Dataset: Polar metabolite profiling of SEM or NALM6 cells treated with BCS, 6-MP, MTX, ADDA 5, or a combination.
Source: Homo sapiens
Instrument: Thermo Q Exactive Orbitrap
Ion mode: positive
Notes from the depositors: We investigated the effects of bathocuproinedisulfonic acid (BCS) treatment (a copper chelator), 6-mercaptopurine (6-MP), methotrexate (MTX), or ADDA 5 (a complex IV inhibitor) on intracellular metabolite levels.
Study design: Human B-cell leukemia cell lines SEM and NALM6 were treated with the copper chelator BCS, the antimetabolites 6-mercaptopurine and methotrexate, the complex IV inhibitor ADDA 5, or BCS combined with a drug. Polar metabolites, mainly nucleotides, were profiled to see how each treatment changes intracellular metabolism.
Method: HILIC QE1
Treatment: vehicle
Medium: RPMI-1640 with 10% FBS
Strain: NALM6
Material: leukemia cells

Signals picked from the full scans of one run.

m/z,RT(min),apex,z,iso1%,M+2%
134.081,5.86,1.9e5,-,-,-
123.096,5.86,1.3e5,-,-,-
374.362,5.86,7.6e4,-,-,-
169.097,5.86,7.5e4,-,-,-
229.199,5.86,7.4e4,-,-,-
150.128,5.86,7.1e4,-,-,-
198.185,5.86,6.9e4,-,-,-
314.196,5.86,6.6e4,-,-,-
240.109,5.89,4.1e5,-,-,-
260.076,5.89,2.4e5,-,-,-
316.042,5.89,7.9e4,-,-,-
746.567,5.89,7.4e4,-,-,-
97.039,5.89,7.1e4,-,-,-
723.511,5.89,6.7e4,-,-,-
116.107,5.89,6.4e4,-,-,-
128.107,5.89,6.1e4,-,-,-
124.083,5.92,7.9e5,-,-,-
370.168,5.92,2.5e5,-,-,-
182.044,5.92,2.1e5,-,-,-
397.145,5.92,1.8e5,-,-,-
244.088,5.92,8.5e4,-,-,-
336.140,5.94,1.6e5,-,-,-
200.055,5.94,1.4e5,-,-,-
104.107,5.94,8.8e4,-,-,-
89.071,5.94,4.9e4,-,-,-
166.072,5.97,5.2e5,-,-,-
116.066,5.97,3.5e5,-,-,-
393.150,5.97,3.0e5,-,-,-
242.124,5.97,2.9e5,-,-,-
117.067,5.97,1.9e5,-,-,-
804.942,5.97,1.8e5,1,35,-
173.165,5.97,1.0e5,-,-,-
120.060,5.97,9.0e4,-,-,-
224.039,5.97,5.7e4,-,-,-
116.065,6.00,2.3e5,-,-,-
408.971,6.00,1.8e5,-,-,-
116.037,6.00,9.9e4,-,-,-
146.165,6.00,8.1e4,-,-,-
345.129,6.00,7.7e4,-,-,-
199.039,6.00,6.8e4,-,-,-
158.165,6.00,6.6e4,-,-,-
368.425,6.00,6.3e4,-,-,-
202.118,6.00,6.0e4,-,-,-
449.220,6.00,5.4e4,-,-,-
165.051,6.05,3.3e5,-,-,-
199.999,6.05,8.7e4,-,-,-
116.078,6.05,7.0e4,-,-,-
118.077,6.05,6.2e4,-,-,-
222.055,6.08,1.2e5,-,-,-
228.086,6.08,1.1e5,-,-,-
183.061,6.08,1.1e5,-,-,-
158.092,6.08,1.1e5,-,-,-
320.078,6.08,1.1e5,-,-,-
363.139,6.08,8.8e4,-,-,-
456.916,6.08,7.8e4,-,-,-
306.129,6.08,6.6e4,-,-,-
174.998,6.08,6.5e4,-,-,-
313.117,6.08,6.5e4,-,-,-
155.974,6.08,6.4e4,-,-,-
371.171,6.08,5.6e4,-,-,-
197.001,6.11,5.3e5,-,-,-
181.028,6.11,4.9e5,-,-,-
199.001,6.11,3.1e5,-,-,-
229.154,6.11,2.7e5,-,-,-
503.230,6.11,1.5e5,-,-,-
200.996,6.11,1.4e5,-,-,-
507.260,6.11,1.1e5,-,-,-
140.002,6.11,1.0e5,-,-,-
204.995,6.11,9.5e4,-,-,-
485.219,6.11,7.9e4,-,-,-
278.074,6.11,7.3e4,-,-,-
595.243,6.11,7.2e4,-,-,-
270.148,6.11,7.0e4,-,-,-
206.077,6.11,6.9e4,-,-,-
154.990,6.11,5.5e4,-,-,-
176.139,6.13,1.7e5,-,-,-
173.201,6.13,6.3e4,-,-,-
230.186,6.16,2.7e5,-,-,-
157.170,6.16,1.2e5,-,-,-
361.123,6.19,7.9e5,-,-,-
271.092,6.19,6.6e5,-,-,-
286.103,6.19,5.3e5,-,-,-
415.097,6.19,4.6e5,-,-,-
261.144,6.19,4.6e5,-,-,-
433.108,6.19,4.5e5,-,-,-
228.050,6.19,4.2e5,-,-,-
186.039,6.19,3.6e5,-,-,-
242.113,6.19,3.1e5,-,-,-
476.036,6.19,2.7e5,-,-,-
143.045,6.19,2.5e5,-,-,-
380.091,6.19,2.5e5,-,-,-
350.002,6.19,2.4e5,-,-,-
385.069,6.19,2.1e5,-,-,-
297.069,6.19,2.1e5,-,-,-
328.077,6.19,2.1e5,-,-,-
367.059,6.19,2.1e5,-,-,-
289.055,6.19,2.0e5,-,-,-
297.108,6.19,1.8e5,-,-,-
301.103,6.19,1.8e5,-,-,-
396.085,6.19,1.8e5,-,-,-
298.053,6.19,1.8e5,-,-,-
332.097,6.19,1.7e5,-,-,-
258.108,6.19,1.7e5,-,-,-
401.082,6.19,1.6e5,-,-,-
325.103,6.19,1.3e5,-,-,-
452.075,6.21,7.1e5,-,-,-
245.076,6.21,6.7e5,-,-,-
277.103,6.21,6.5e5,-,-,-
289.102,6.21,5.9e5,-,-,-
344.108,6.21,5.8e5,-,-,-
199.071,6.21,5.8e5,-,-,-
213.087,6.21,5.5e5,-,-,-
287.087,6.21,5.4e5,-,-,-
377.119,6.21,5.1e5,-,-,-
103.039,6.21,4.2e5,-,-,-
187.107,6.21,3.6e5,-,-,-
233.065,6.21,3.5e5,-,-,-
343.113,6.21,3.4e5,-,-,-
75.075,6.21,3.3e5,-,-,-
317.097,6.21,3.3e5,-,-,-
116.066,6.21,3.2e5,-,-,-
124.063,6.21,3.1e5,-,-,-
524.042,6.21,3.1e5,-,-,-
385.087,6.21,2.9e5,-,-,-
403.080,6.21,2.9e5,-,-,-
375.103,6.21,2.7e5,-,-,-
121.039,6.21,2.2e5,-,-,-
424.080,6.21,2.2e5,-,-,-
341.097,6.21,2.2e5,-,-,-
400.081,6.21,2.1e5,-,-,-
248.112,6.21,2.0e5,-,-,-
85.028,6.21,1.9e5,-,-,-
328.063,6.21,1.9e5,-,-,-
340.114,6.21,1.6e5,-,-,-
605.063,6.21,1.6e5,-,-,-
228.097,6.21,1.6e5,-,-,-
482.086,6.21,1.4e5,-,-,-
474.062,6.21,1.4e5,-,-,-
255.061,6.21,1.3e5,-,-,-
409.085,6.21,1.3e5,-,-,-
451.102,6.21,1.2e5,-,-,-
84.044,6.24,7.4e5,-,-,-
230.066,6.24,7.2e5,-,-,-
347.108,6.24,5.8e5,-,-,-
319.065,6.24,5.7e5,-,-,-
195.076,6.24,5.0e5,-,-,-
211.071,6.24,4.7e5,-,-,-
109.039,6.24,3.9e5,-,-,-
156.065,6.24,3.8e5,-,-,-
325.064,6.24,3.7e5,-,-,-
228.061,6.24,2.8e5,-,-,-
379.106,6.24,2.7e5,-,-,-
121.081,6.24,2.7e5,-,-,-
279.058,6.24,2.7e5,-,-,-
117.067,6.24,2.6e5,-,-,-
241.081,6.24,2.5e5,-,-,-
386.119,6.24,2.5e5,-,-,-
640.035,6.24,2.0e5,-,-,-
419.129,6.24,1.9e5,-,-,-
291.082,6.24,1.9e5,-,-,-
214.032,6.24,1.9e5,-,-,-
391.134,6.24,1.8e5,-,-,-
356.108,6.24,1.8e5,-,-,-
384.152,6.24,1.8e5,-,-,-
372.139,6.24,1.6e5,-,-,-
438.124,6.24,1.5e5,-,-,-
137.034,6.24,1.5e5,-,-,-
302.098,6.24,1.5e5,-,-,-
275.123,6.24,1.4e5,-,-,-
346.124,6.24,1.4e5,-,-,-
388.135,6.24,1.4e5,-,-,-
197.055,6.24,1.4e5,-,-,-
311.087,6.24,1.4e5,-,-,-
188.091,6.24,1.3e5,-,-,-
201.050,6.27,5.3e5,-,-,-
690.014,6.27,5.1e5,1,27,-
438.059,6.27,3.1e5,-,-,-
241.117,6.27,1.9e5,-,-,-
414.096,6.27,1.8e5,-,-,-
255.097,6.27,1.8e5,-,-,-
272.087,6.27,1.6e5,-,-,-
151.050,6.27,1.6e5,-,-,-
190.107,6.27,1.5e5,-,-,-
269.076,6.27,1.5e5,-,-,-
411.049,6.27,1.5e5,-,-,-
772.066,6.27,1.4e5,-,-,-
146.081,6.29,1.3e5,-,-,-
156.074,6.35,6.6e5,-,-,-
147.044,6.35,5.4e5,-,-,-
119.049,6.35,5.3e5,-,-,-
127.076,6.35,5.0e5,-,-,-
276.090,6.35,4.6e5,-,-,-
279.071,6.35,3.5e5,-,-,-
329.097,6.35,3.3e5,-,-,-
200.055,6.35,2.6e5,-,-,-
113.071,6.35,2.4e5,-,-,-
302.086,6.35,2.3e5,-,-,-
389.118,6.35,2.2e5,-,-,-
357.092,6.35,1.9e5,-,-,-
324.039,6.35,1.8e5,-,-,-
655.046,6.35,1.2e5,-,-,-
179.081,6.35,1.2e5,-,-,-
330.081,6.35,1.1e5,-,-,-
204.086,6.37,7.4e5,-,-,-
130.067,6.37,6.6e5,-,-,-
191.105,6.37,5.0e5,-,-,-
321.129,6.37,5.0e5,-,-,-
296.097,6.37,4.8e5,-,-,-
261.060,6.37,4.8e5,-,-,-
416.083,6.37,4.7e5,-,-,-
403.098,6.37,4.0e5,-,-,-
197.044,6.37,4.0e5,-,-,-
169.060,6.37,4.0e5,-,-,-
319.113,6.37,3.7e5,-,-,-
175.071,6.37,3.4e5,-,-,-
393.038,6.37,3.3e5,-,-,-
331.113,6.37,3.1e5,-,-,-
113.034,6.37,3.1e5,-,-,-
176.091,6.37,3.0e5,-,-,-
142.095,6.37,2.7e5,-,-,-
144.096,6.37,2.7e5,-,-,-
118.065,6.37,2.6e5,-,-,-
318.118,6.37,2.4e5,-,-,-
371.071,6.37,2.4e5,-,-,-
166.050,6.37,2.4e5,-,-,-
227.066,6.37,2.3e5,-,-,-
285.071,6.37,2.3e5,-,-,-
308.097,6.37,2.3e5,-,-,-
209.044,6.37,2.2e5,-,-,-
173.081,6.37,2.1e5,-,-,-
113.023,6.37,2.0e5,-,-,-
397.070,6.37,1.9e5,-,-,-
193.060,6.37,1.8e5,-,-,-
390.120,6.37,1.8e5,-,-,-
345.129,6.37,1.8e5,-,-,-
316.113,6.37,1.8e5,-,-,-
273.108,6.37,1.8e5,-,-,-
285.107,6.37,1.7e5,-,-,-
90.091,6.37,1.7e5,-,-,-
120.069,6.37,1.7e5,-,-,-
95.060,6.37,1.6e5,-,-,-
227.055,6.40,3.5e5,-,-,-
155.092,6.40,3.3e5,-,-,-
138.055,6.40,2.7e5,-,-,-
215.055,6.40,2.2e5,-,-,-
382.134,6.43,7.4e5,-,-,-
454.177,6.43,4.8e5,-,-,-
233.084,6.43,4.4e5,-,-,-
444.149,6.43,2.6e5,-,-,-
327.103,6.43,2.4e5,-,-,-
198.089,6.43,2.0e5,-,-,-
246.097,6.43,1.9e5,-,-,-
317.047,6.43,1.5e5,-,-,-
180.065,6.43,1.5e5,-,-,-
215.102,6.43,1.5e5,-,-,-
424.108,6.43,1.3e5,-,-,-
185.044,6.43,1.1e5,-,-,-
276.107,6.45,2.1e5,-,-,-
236.076,6.48,4.5e5,-,-,-
143.034,6.48,1.8e5,-,-,-
286.055,6.48,1.8e5,-,-,-
522.251,6.48,1.5e5,-,-,-
152.070,6.48,1.2e5,-,-,-
359.108,6.51,6.8e5,-,-,-
786.600,6.51,6.4e5,1,49,-
174.076,6.51,5.8e5,-,-,-
184.108,6.51,5.7e5,-,-,-
333.129,6.51,5.4e5,-,-,-
206.102,6.51,4.9e5,-,-,-
313.103,6.51,4.3e5,-,-,-
186.076,6.51,4.2e5,-,-,-
198.076,6.51,3.7e5,-,-,-
385.128,6.51,3.5e5,-,-,-
148.097,6.51,3.5e5,-,-,-
208.103,6.51,3.1e5,-,-,-
168.065,6.51,3.0e5,-,-,-
396.199,6.51,3.0e5,-,-,-
344.058,6.51,2.7e5,-,-,-
444.124,6.51,2.7e5,-,-,-
126.055,6.51,2.5e5,-,-,-
233.113,6.51,2.2e5,-,-,-
283.078,6.51,2.0e5,-,-,-
267.083,6.51,1.9e5,-,-,-
299.087,6.51,1.9e5,-,-,-
308.134,6.51,1.7e5,-,-,-
455.072,6.51,1.7e5,-,-,-
758.568,6.51,1.6e5,-,-,-
251.987,6.51,1.6e5,-,-,-
720.588,6.51,1.2e5,-,-,-
338.044,6.51,1.0e5,-,-,-
150.076,6.53,5.2e5,-,-,-
244.190,6.53,3.5e5,-,-,-
244.129,6.53,3.2e5,-,-,-
195.122,6.53,3.1e5,-,-,-
213.123,6.53,2.1e5,-,-,-
346.087,6.53,2.1e5,-,-,-
352.087,6.53,2.0e5,-,-,-
85.076,6.53,1.7e5,-,-,-
129.066,6.53,1.5e5,-,-,-
345.092,6.53,1.4e5,-,-,-
258.097,6.53,1.3e5,-,-,-
282.132,6.53,1.3e5,-,-,-
170.044,6.53,1.3e5,-,-,-
147.080,6.53,9.8e4,-,-,-
81.045,6.56,7.2e5,-,-,-
788.615,6.56,6.0e5,1,46,-
236.014,6.56,5.9e5,-,-,-
144.982,6.56,5.4e5,-,-,-
321.092,6.56,4.7e5,-,-,-
246.060,6.56,4.3e5,-,-,-
291.118,6.56,4.2e5,-,-,-
247.128,6.56,4.1e5,-,-,-
264.071,6.56,3.6e5,-,-,-
376.134,6.56,3.5e5,-,-,-
221.113,6.56,3.1e5,-,-,-
246.001,6.56,3.0e5,-,-,-
294.115,6.56,3.0e5,-,-,-
212.055,6.56,2.8e5,-,-,-
146.980,6.56,2.7e5,-,-,-
225.071,6.56,2.7e5,-,-,-
746.604,6.56,2.6e5,-,-,-
367.017,6.56,2.6e5,-,-,-
152.034,6.56,2.5e5,-,-,-
734.568,6.56,2.4e5,-,-,-
334.076,6.56,2.4e5,-,-,-
152.056,6.56,2.4e5,-,-,-
307.065,6.56,2.3e5,-,-,-
406.097,6.56,2.2e5,-,-,-
304.102,6.56,2.1e5,-,-,-
264.107,6.56,2.1e5,-,-,-
162.039,6.56,2.1e5,-,-,-
335.108,6.56,1.9e5,-,-,-
128.070,6.56,1.8e5,-,-,-
551.983,6.56,1.8e5,-,-,-
718.573,6.56,1.7e5,-,-,-
356.167,6.56,1.7e5,-,-,-
112.075,6.56,1.7e5,-,-,-
150.127,6.56,1.6e5,-,-,-
663.452,6.56,1.6e5,-,-,-
408.113,6.56,1.4e5,-,-,-
452.246,6.56,1.3e5,-,-,-
352.124,6.56,1.1e5,-,-,-
117.018,6.56,1.1e5,-,-,-
256.081,6.56,1.1e5,-,-,-
330.081,6.59,1.3e5,-,-,-
202.108,6.61,1.3e5,-,-,-
123.079,6.64,6.8e5,-,-,-
810.132,6.64,5.2e5,1,25,-
154.043,6.64,3.5e5,-,-,-
732.553,6.64,3.0e5,-,-,-
240.050,6.64,2.0e5,-,-,-
251.185,6.64,2.0e5,-,-,-
380.090,6.64,1.6e5,-,-,-
404.130,6.64,1.3e5,-,-,-
256.045,6.67,7.6e5,-,-,-
260.076,6.67,6.8e5,-,-,-
318.079,6.67,6.4e5,-,-,-
417.113,6.67,5.2e5,-,-,-
279.118,6.67,4.9e5,-,-,-
242.066,6.67,3.5e5,-,-,-
297.134,6.67,3.2e5,-,-,-
371.108,6.67,3.0e5,-,-,-
379.087,6.67,2.3e5,-,-,-
301.102,6.67,1.9e5,-,-,-
502.243,6.67,1.9e5,-,-,-
225.087,6.67,1.7e5,-,-,-
228.232,6.67,1.6e5,-,-,-
344.097,6.67,1.4e5,-,-,-
384.092,6.67,1.2e5,-,-,-
277.074,6.67,1.2e5,-,-,-
244.088,6.67,1.1e5,-,-,-
185.063,6.67,9.5e4,-,-,-
245.113,6.72,1.3e5,-,-,-
243.097,6.75,6.7e5,-,-,-
109.039,6.75,3.3e5,-,-,-
243.047,6.75,3.2e5,-,-,-
279.090,6.75,3.0e5,-,-,-
186.052,6.75,2.0e5,-,-,-
223.100,6.75,1.7e5,-,-,-
338.157,6.75,1.5e5,-,-,-
307.039,6.75,1.3e5,-,-,-
150.127,6.75,1.3e5,-,-,-
334.053,6.75,1.1e5,-,-,-
270.059,6.75,9.9e4,-,-,-
216.050,6.77,3.7e5,-,-,-
99.055,6.77,2.6e5,-,-,-
204.063,6.77,2.6e5,-,-,-
199.107,6.77,1.2e5,-,-,-
439.224,6.77,1.2e5,-,-,-
123.055,6.80,6.0e5,-,-,-
149.034,6.80,4.0e5,-,-,-
325.008,6.80,3.1e5,-,-,-
315.118,6.80,2.6e5,-,-,-
278.027,6.80,1.8e5,-,-,-
172.133,6.80,1.4e5,-,-,-
354.227,6.80,1.4e5,-,-,-
185.047,6.80,1.3e5,-,-,-
185.045,6.80,1.2e5,-,-,-
119.081,6.80,1.0e5,-,-,-
269.039,6.85,6.6e5,-,-,-
